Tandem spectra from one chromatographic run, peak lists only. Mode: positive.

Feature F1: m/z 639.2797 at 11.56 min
122.1106:425 158.9762:504 160.9873:445 162.0697:376 177.1383:524 198.0007:574 222.0864:465 226.9806:613 233.0059:514 239.1051:564 266.0075:386 272.1834:386 282.3354:425 283.2876:999 285.3022:544 311.3346:495 312.3290:376 327.2740:396 333.9859:366 339.3715:396 362.2719:406 367.1171:396 403.3399:415 503.0979:376 521.6277:396 551.3583:386 553.9359:534 554.3809:376 566.9614:366 569.3756:722 571.3806:396 597.4335:396 636.5412:415 636.6968:376 637.4669:415 637.5190:692

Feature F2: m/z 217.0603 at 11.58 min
180.0418:356 215.1440:999

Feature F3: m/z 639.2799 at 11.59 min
122.1094:469 123.1261:478 133.1251:425 139.1193:398 159.9786:407 167.0855:336 171.0754:354 200.9767:389 211.0843:362 226.9702:362 227.1439:354 231.1592:336 241.1954:354 251.9816:548 259.1710:362 283.2927:743 298.9460:371 309.3183:415 311.3269:601 311.9628:389 317.9557:398 330.2754:345 362.9874:354 371.2045:345 401.3634:433 500.9523:345 569.3765:999 579.3118:371 591.3342:380 592.3459:415 604.2416:336 616.3791:486 631.5093:336 635.4811:336 636.5701:354 637.5276:557

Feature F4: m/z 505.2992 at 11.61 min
179.1442:154 180.0722:191 183.1129:151 184.8814:169 215.1211:151 228.2321:129 232.1264:187 238.1525:132 244.1220:154 256.3006:176 268.9643:173 270.3235:154 271.2273:132 275.1607:129 284.3292:173 299.1944:154 320.1909:187 353.2170:136 360.3052:132 369.8785:143 373.9653:143 381.0129:129 421.2319:147 437.2280:437 437.9620:220 439.8170:129 441.2928:242 442.1486:162 459.2052:378 468.7803:165 496.8159:132 502.4879:999 502.8193:140 503.2784:488 503.4896:312 505.3001:151

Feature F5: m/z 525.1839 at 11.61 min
150.1255:106 184.8861:158 189.0763:121 207.1702:149 209.1569:112 226.1626:112 242.2788:115 263.2096:143 267.1530:209 270.3102:103 271.2010:182 388.8402:121 388.8755:143 419.2769:127 429.8836:131 455.3085:79 456.1785:149 456.2986:137 458.9409:152 461.0234:115 477.2363:155 480.5104:750 481.5104:325 482.5045:131 483.3439:261 484.3508:100 485.3470:115 520.3915:124 522.3036:88 522.3815:185 522.4134:188 522.5916:999 523.2371:124 523.2767:176 523.3598:106 523.5959:862

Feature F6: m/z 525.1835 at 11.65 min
184.8844:94 189.0991:118 213.1015:94 221.1318:91 233.1685:106 243.9491:115 313.3222:89 317.1306:113 321.8574:178 333.2150:103 355.0198:108 356.1943:84 385.2250:84 388.8587:77 439.1892:86 454.0497:94 455.3093:115 480.5121:692 481.5156:396 482.5216:204 483.3312:98 485.2397:96 485.3729:79 521.1523:91 522.5970:999 523.2780:65 523.4172:108 523.4553:74 523.6012:584

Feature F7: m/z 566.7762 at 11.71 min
121.1051:217 158.9600:485 182.1937:163 203.1749:217 213.1475:184 226.9495:899 228.9728:205 229.1595:192 236.2332:192 244.1786:196 263.0779:176 264.2378:171 264.2605:176 265.9517:180 268.9030:192 282.3148:297 283.3209:171 294.9450:619 308.8819:167 362.9224:548 363.9310:238 404.2422:171 430.9064:999 495.2882:176 505.4139:192 520.4518:176 520.5631:226 525.5438:238 529.6619:184 529.7947:176 547.2997:171 548.5494:238 552.2125:226 563.3972:184 564.5773:276 564.6779:192

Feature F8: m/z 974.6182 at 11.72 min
226.9500:227 362.9178:106 430.9074:106 441.3016:101 494.5630:179 537.2237:394 538.2275:128 555.2293:118 556.2297:106 558.2421:116 559.2061:116 571.2267:120 575.2040:118 576.1929:127 581.2160:180 588.2436:101 593.2089:272 594.2141:186 595.2170:173 599.2192:92 613.2372:140 631.2496:999 632.2518:323 633.2493:187 635.2258:118 653.2364:120 838.8273:113 871.5003:259 872.4958:168 909.5474:643 910.5472:600 911.5452:144 931.5237:423 932.5372:361 971.7952:94 972.5894:125

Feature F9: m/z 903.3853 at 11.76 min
185.1357:48 193.0124:55 226.9499:172 293.1137:48 326.9637:53 368.4305:53 385.2358:49 456.3199:50 484.3668:60 511.2390:71 513.2257:59 515.2355:46 533.2537:61 534.2574:60 536.5764:50 537.2238:521 538.2390:69 540.2051:91 543.2907:50 555.2294:509 558.2136:84 563.2178:45 565.2562:51 566.2380:67 569.2524:73 571.2438:108 572.2397:78 581.2110:429 587.2585:409 587.6312:54 599.2189:49 613.2415:156 614.2415:53 631.2480:999 770.8443:66 771.4682:55

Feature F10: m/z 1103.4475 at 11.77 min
202.9537:70 217.1023:999 218.1106:131 313.2088:68 325.0919:57 352.8777:79 354.8953:73 355.1690:59 362.9208:63 406.9392:63 430.9178:135 448.2417:55 456.3072:55 457.2810:68 483.1633:74 537.2357:71 558.2280:59 631.2484:234 633.2731:78 678.7656:57 685.4643:57 726.5192:128 816.0772:63 893.4892:57 896.7874:57 904.6642:67 909.5597:109 910.5341:93 922.5569:65 934.6598:59 939.5450:57 954.8425:65 1007.8907:59 1029.8282:57 1101.3329:57 1101.9075:63

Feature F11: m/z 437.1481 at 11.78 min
184.8844:500 205.0431:583 209.1464:541 235.2027:528 293.1246:569 319.7832:749 349.1655:528 374.2597:486 434.2909:986 434.3820:625 435.2887:999

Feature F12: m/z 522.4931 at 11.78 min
147.0797:203 184.8941:198 186.1257:198 221.1378:220 256.2607:252 258.2597:280 270.3109:214 320.1854:220 381.1664:247 454.8473:225 464.5444:225 468.1754:225 480.5122:999 481.5183:428 483.3364:231 484.3330:231 485.2837:242 488.3218:264 514.3068:252 519.2172:165 519.2871:198 519.4118:154 519.8196:335 520.2171:214 520.3351:214 520.5800:406 520.8391:198

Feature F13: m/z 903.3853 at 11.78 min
147.0942:40 226.9503:148 430.9161:57 490.3906:41 497.2200:46 511.2446:56 513.2217:42 531.1847:40 533.2557:51 537.2251:437 538.2221:97 541.2431:65 555.2304:326 556.2390:62 565.2355:47 566.8884:56 568.2596:45 569.2478:58 571.2368:52 572.2391:87 581.2136:408 587.2582:308 588.2695:60 595.2834:42 599.2307:83 606.2293:50 613.2366:242 625.2889:62 630.2468:53 631.2502:999 632.2593:52 634.8609:41 702.8551:105 764.4396:42 901.5653:59

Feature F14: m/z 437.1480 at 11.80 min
129.0582:509 184.8875:349 206.0847:386 280.1159:377 284.2979:405 300.9681:339 309.2610:415 329.1239:349 349.2702:349 369.1924:358 371.1537:679 372.1628:264 391.7045:490 434.1979:273 434.2826:999 435.1171:490 435.2068:622 435.2368:377 435.2831:792 435.3371:368 435.3745:754

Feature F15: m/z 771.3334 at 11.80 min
147.0317:154 158.9611:330 175.1333:232 216.9270:206 223.1638:193 226.9524:999 227.9512:150 259.2011:193 285.1034:223 330.1752:154 333.9425:189 343.2350:197 355.1555:197 362.2403:202 379.9132:159 382.1427:154 417.2654:159 430.8442:154 430.9149:476 467.3972:154 481.2733:154 494.5746:189 498.9037:579 499.0038:159 499.9263:206 517.3943:206 566.8953:339 634.8815:266 684.5037:214 701.4328:202 703.5109:176 706.4905:193 768.3519:184 768.4536:189 768.5322:184 768.6553:154

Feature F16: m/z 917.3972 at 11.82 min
430.9091:61 494.5688:142 495.5562:61 503.2399:259 504.2448:138 521.2496:97 537.2475:187 538.2546:435 539.2546:213 550.2508:81 551.2614:999 552.2676:715 553.2703:184 565.2396:526 566.2446:127 567.2518:81 579.2605:145 595.2884:176 596.2917:58 607.2480:87 609.2711:63 620.2593:73 621.2658:138 639.2776:807 640.2793:271 641.2830:100 799.5491:70 818.5686:60 830.5675:96 831.5690:138 832.5742:60 899.5615:100 900.5630:117 901.5704:61 912.5466:90 913.5602:133

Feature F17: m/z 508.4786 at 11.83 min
102.0906:602 188.1015:662 247.1761:493 254.2809:542 270.3097:493 271.3120:482 305.1656:470 324.8843:626 372.1719:698 381.1893:458 381.3758:433 385.1973:493 421.2284:578 437.2307:746 438.2292:458 441.2973:999 443.2975:590 449.7812:433 459.2198:915 469.3100:433 470.3474:482 471.7984:566 505.3164:337 505.5182:458 506.4754:458 506.5258:590 506.5673:482

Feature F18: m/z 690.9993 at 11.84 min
158.9611:542 205.0770:571 208.0254:657 216.9235:742 226.9515:556 227.0392:628 257.1095:785 268.0068:628 268.9933:657 282.0453:585 283.0479:899 284.0486:542 285.0388:542 285.2303:728 297.0737:642 299.0616:528 299.9153:685 300.0720:542 345.0021:599 355.0702:571 358.0618:971 371.0965:785 372.1007:999 374.0950:628 375.0835:671 417.0244:571 419.2379:585 420.9018:728 451.0862:728 629.4520:628 645.4072:599 687.1935:671 687.4365:827 688.1392:842 688.3727:671 689.4806:971

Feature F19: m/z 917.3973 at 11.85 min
226.9462:94 362.9259:76 466.2486:63 494.5651:127 495.5697:124 503.2452:216 504.2421:126 521.2513:110 522.2527:96 537.2464:224 538.2529:474 539.2554:106 547.2241:60 548.2451:70 551.2631:999 552.2687:489 553.2728:126 565.2463:441 566.2428:217 567.2446:62 579.2573:69 593.2695:60 595.2966:105 607.2502:208 608.2656:77 620.2609:80 621.2709:140 638.2663:69 639.2792:818 640.2825:331 830.5653:181 831.5778:102 886.5240:69 899.5574:108 900.5703:67 913.5610:127

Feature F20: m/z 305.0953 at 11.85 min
227.1314:383 231.0799:291 241.1818:483 245.0787:366 302.7342:300 303.1022:999 303.1389:758 303.1813:350 303.3369:316

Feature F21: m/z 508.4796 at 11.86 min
127.0316:736 167.0135:736 256.2587:736 256.2977:894 270.3123:648 279.1675:701 284.2860:526 288.1517:684 300.9711:684 301.9765:666 313.3470:684 314.1189:753 327.2009:912 349.1693:684 371.1685:736 421.2106:596 421.2453:771 422.2260:613 429.4052:613 437.2227:596 441.2978:613 442.3017:666 454.7795:859 467.2976:684 469.3278:491 471.0818:666 475.3368:876 505.1961:999 505.2721:648 505.3317:736 506.5544:859

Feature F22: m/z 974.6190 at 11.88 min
200.1012:63 226.9494:160 363.2477:61 366.8976:78 430.7154:65 430.9142:132 442.3258:61 495.5703:74 538.2281:72 550.2191:62 555.2403:78 581.2072:78 582.2290:66 587.2592:199 588.2727:127 593.2123:330 594.2208:109 595.2299:68 599.2091:83 613.2343:239 614.2496:83 631.2488:999 632.2546:417 633.2604:69 702.8562:108 770.8426:114 871.5046:299 872.5054:108 889.5250:68 901.5179:81 909.5500:891 910.5562:355 911.5569:120 931.5368:271 932.5351:163 933.5316:69

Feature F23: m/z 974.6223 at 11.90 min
158.9591:165 226.9498:182 362.9213:180 363.9142:97 430.9139:82 441.2915:109 495.5681:154 537.2293:135 555.2263:145 559.2144:93 581.2076:113 582.2425:82 583.2126:89 587.2607:96 588.2662:123 593.2124:395 594.2086:207 595.2025:107 600.2238:93 613.2431:113 631.2462:999 632.2556:394 633.2638:82 702.8584:92 770.8304:107 871.5059:135 872.5153:100 901.5095:103 903.5526:82 906.8060:111 909.5420:519 910.5479:438 911.5574:192 931.5255:480 932.5231:163 933.5275:165

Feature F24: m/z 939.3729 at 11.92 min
150.1305:184 158.9639:262 195.0965:191 226.9491:432 300.8938:191 330.2455:191 362.9204:570 430.9126:198 494.5652:298 497.2213:188 508.5777:340 520.4191:166 521.2440:273 528.2194:174 555.2339:206 557.2468:340 558.2443:181 573.2411:999 574.2460:532 575.3419:234 601.2381:220 602.2363:273 617.2686:181 629.2317:708 633.2512:198 634.8820:432 661.2634:741 662.2579:489 770.8553:301 801.5503:170 821.5474:184 838.8214:177 875.6213:181 909.5361:315 910.5632:227 935.9091:191

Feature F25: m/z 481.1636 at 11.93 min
133.0597:874 147.1129:874 150.1294:821 205.0789:589 206.0835:803 228.2323:821 228.2623:910 231.1998:839 243.9450:964 256.2707:696 279.2224:839 287.1312:749 343.1702:678 391.1628:892 441.2926:732 464.3365:642 478.5285:625 478.7810:999 479.2255:767

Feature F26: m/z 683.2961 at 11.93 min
150.1252:999 151.0560:464 159.9657:321 163.1524:589 177.1604:473 199.0883:339 207.0316:428 215.0833:348 217.1427:366 223.0605:669 226.9535:571 281.0540:437 297.0782:357 299.0544:330 311.2877:428 341.0209:339 355.0582:410 356.0706:669 362.1396:357 364.9357:321 369.6912:348 371.0923:491 391.1628:357 391.2376:401 401.2186:392 421.2311:392 448.0976:375 527.2046:357 537.8898:330 613.3264:723 613.3643:455 618.4705:392 618.5892:419 663.4241:348 680.3931:384 681.4553:821

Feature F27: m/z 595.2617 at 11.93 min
132.9816:476 158.9622:702 171.0562:488 184.8863:500 199.0911:476 226.9472:749 256.2830:523 259.1739:595 266.1783:476 268.2992:476 269.3203:595 309.2101:535 311.3481:500 358.2801:440 360.3734:452 386.8889:666 391.1825:512 394.1120:571 430.9283:440 440.1679:440 464.5166:559 508.8094:702 524.5717:452 525.2749:797 526.3094:452 538.5961:500 539.5986:440 553.3249:619 554.4426:476 558.5466:571 562.3717:654 567.3183:452 588.1607:452 593.2822:500 593.3356:999 593.3694:845

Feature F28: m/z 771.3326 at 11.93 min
158.9593:515 159.1136:192 187.1497:260 226.9496:698 261.1252:255 273.1742:192 293.1267:228 294.9385:192 301.7158:192 331.2805:205 341.2083:192 353.1724:242 362.9182:210 363.2158:210 375.2441:219 405.1837:205 419.2168:182 430.9088:543 431.9161:237 473.3411:242 490.2871:173 494.5659:287 495.5815:205 498.8917:999 500.9005:342 512.9156:187 545.3174:169 566.8762:223 566.9297:196 567.8824:301 634.8579:182 685.3848:228 767.4705:187 767.5425:269 768.4520:196 768.5285:169

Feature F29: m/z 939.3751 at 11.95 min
226.9470:470 324.8959:211 334.1171:211 362.9276:340 402.9408:228 429.3627:215 494.5616:211 498.9016:228 516.2725:224 522.2546:367 525.2333:224 542.2954:202 543.2437:233 553.2206:403 557.2409:309 567.2580:206 573.2457:914 573.4474:215 574.2475:999 575.2563:430 599.7007:224 601.2457:237 617.2721:345 629.2331:945 630.2408:242 631.2410:215 633.2631:497 634.9171:237 661.2626:658 662.2628:255 799.5438:219 799.6174:219 800.5460:407 809.8652:233 821.5410:287 850.6069:354

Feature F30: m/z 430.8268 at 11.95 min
133.0857:74 149.0233:67 158.0872:47 158.9617:198 160.9698:65 202.9035:59 226.9502:999 271.1472:53 289.0851:62 362.9451:57 375.1963:46 383.2638:57 410.3116:46 413.2713:59 416.2661:55 428.2576:53 428.3116:53 429.2398:80 429.2751:46 429.3191:101

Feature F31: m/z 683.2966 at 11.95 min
150.1314:542 158.9602:946 207.0285:468 208.0403:563 209.0116:500 216.9241:436 217.2085:563 221.0790:447 223.0598:957 226.9579:787 237.1878:478 243.1174:553 253.1881:532 257.1039:457 269.1946:701 272.0982:489 281.0461:563 287.0116:436 299.0581:542 300.0618:457 314.8639:447 314.9699:425 316.2672:468 355.0667:659 356.0731:500 371.0961:627 372.1023:999 395.3083:500 397.2215:436 429.0922:585 432.3199:457 447.1068:457 611.5018:415 614.3294:510 665.5055:510 681.4196:829

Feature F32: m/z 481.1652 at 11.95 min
147.0751:631 175.1465:421 191.1435:410 203.1757:379 205.0890:589 218.9216:379 226.9491:442 254.1357:463 290.1755:379 299.1930:505 305.1665:494 353.1446:431 413.2916:431 441.2940:999 442.2996:379 446.2783:526 478.3048:442 479.2530:747 479.3246:442

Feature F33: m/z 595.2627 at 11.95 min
158.9590:411 208.7527:490 226.9494:793 229.1484:470 256.2622:607 259.0730:519 268.3041:431 282.3182:382 283.3121:431 294.9437:382 325.0614:480 340.3522:402 388.8507:725 421.3072:411 430.9020:754 464.5152:382 509.2660:392 519.4558:402 524.8347:402 525.2842:999 526.3127:451 529.3207:441 538.6012:392 547.2862:382 547.3347:392 547.4464:411 548.5736:382 552.7761:441 555.4178:392 563.3524:480 578.5999:392 579.5899:500 580.5778:441 587.9134:519 592.3944:451 592.6630:480

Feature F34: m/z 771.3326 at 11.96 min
129.0492:172 158.9610:235 176.9735:175 201.1613:142 205.0748:142 226.9497:999 245.1632:149 245.2068:139 275.2814:152 320.8664:132 331.1630:132 349.1772:152 353.1820:136 362.9303:407 371.1641:129 430.9153:238 460.8044:136 461.2359:149 471.2985:172 488.3138:152 498.9017:337 539.0705:142 566.8872:351 570.4589:149 597.3835:122 634.8824:222 635.8751:122 639.1357:142 687.3961:126 702.5031:136 723.6824:132 727.5255:142 729.5771:142 767.9604:149 769.4610:245 769.6615:162

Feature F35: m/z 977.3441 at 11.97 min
226.9482:102 233.2177:51 294.9380:71 362.9193:84 430.9104:91 441.3000:54 494.5690:93 533.3525:58 537.2255:75 555.2318:153 556.2425:77 569.2479:54 581.2151:104 582.2206:63 587.2736:63 593.2104:265 594.2154:87 613.2388:104 614.2418:71 631.2540:588 632.2510:173 633.2515:186 635.2185:115 702.8618:65 741.8754:57 838.8341:112 871.5165:229 872.5137:141 873.5098:119 901.5215:56 909.5491:999 910.5544:396 911.5552:121 931.5336:430 932.5342:206 933.5384:150

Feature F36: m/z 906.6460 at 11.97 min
226.9527:44 537.2256:398 538.2289:113 555.2363:318 556.2386:103 572.2390:43 581.2171:292 582.2172:158 587.2624:268 588.2687:98 599.2245:77 613.2407:174 614.2458:47 631.2531:999 632.2552:397 633.2573:79 903.5541:49

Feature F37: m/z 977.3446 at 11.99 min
158.9576:73 226.9485:145 362.9252:85 441.2946:62 447.9020:54 498.9046:85 537.2255:102 555.2246:99 556.2321:58 581.2107:177 587.2661:52 593.2075:288 594.2137:64 614.2496:56 631.2529:600 632.2564:333 633.2556:65 634.2624:57 653.2377:72 654.2450:58 655.2374:58 702.8589:54 770.8508:77 838.8412:151 871.5139:163 872.5135:123 889.5315:66 906.8133:89 909.5500:999 910.5492:553 911.5542:187 912.5759:90 931.5308:308 932.5383:282 933.5413:184 974.8112:58

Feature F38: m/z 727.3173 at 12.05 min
91.0528:585 146.0989:500 158.9635:500 265.9680:609 271.1528:512 274.1360:475 279.2498:500 307.9491:548 309.1024:621 311.9250:451 320.8724:682 327.9722:487 375.2027:475 407.2004:512 420.8852:500 453.2862:451 469.3378:609 494.5532:475 499.2776:451 525.3298:475 558.4399:451 657.3625:463 660.4412:572 664.5710:500 685.4413:999 688.4479:451 705.8218:646 723.4818:451 723.5232:670 723.5645:475 724.5613:475 724.9973:487 725.3402:816 725.4187:731 725.5166:743 725.6757:463

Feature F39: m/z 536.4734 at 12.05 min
129.9846:571 173.1293:348 189.1590:366 197.0194:401 201.1606:392 207.0936:384 265.9596:999 280.0983:312 283.0399:384 284.2899:999 284.3288:473 285.2930:464 328.1914:375 332.1548:384 332.9821:339 354.3822:491 362.9351:714 391.3646:339 402.9274:357 430.4091:312 439.1844:339 453.2057:321 453.7846:598 461.1788:339 461.3540:535 469.2731:410 471.7887:589 472.3861:392 479.3819:384 495.5764:339 533.3413:437 534.2608:330 534.3770:384 534.4310:375 534.5000:339 534.5790:598

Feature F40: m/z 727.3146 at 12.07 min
150.1265:495 158.8838:550 158.9615:385 179.9026:422 226.9521:999 227.9541:541 232.8986:467 257.1038:385 267.1580:394 296.2026:495 299.1964:458 315.2312:550 323.1122:486 325.1613:385 353.3091:413 383.2715:495 404.9123:403 421.3030:394 436.9370:431 475.2029:467 476.2923:403 487.3820:403 523.3997:413 591.3051:422 592.8000:422 601.3195:403 654.4435:504 657.3771:431 685.4394:586 686.4377:403 687.4315:431 723.5048:477 723.5709:394 724.5778:614 725.0190:550 725.5168:422

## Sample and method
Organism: Cyanobacteria
MS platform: maXis
Preparation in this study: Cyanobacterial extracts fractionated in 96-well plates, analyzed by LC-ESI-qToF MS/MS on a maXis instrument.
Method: LC-ESI-qToF MS/MS, maXis
Data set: Cyanobacteria
Accession: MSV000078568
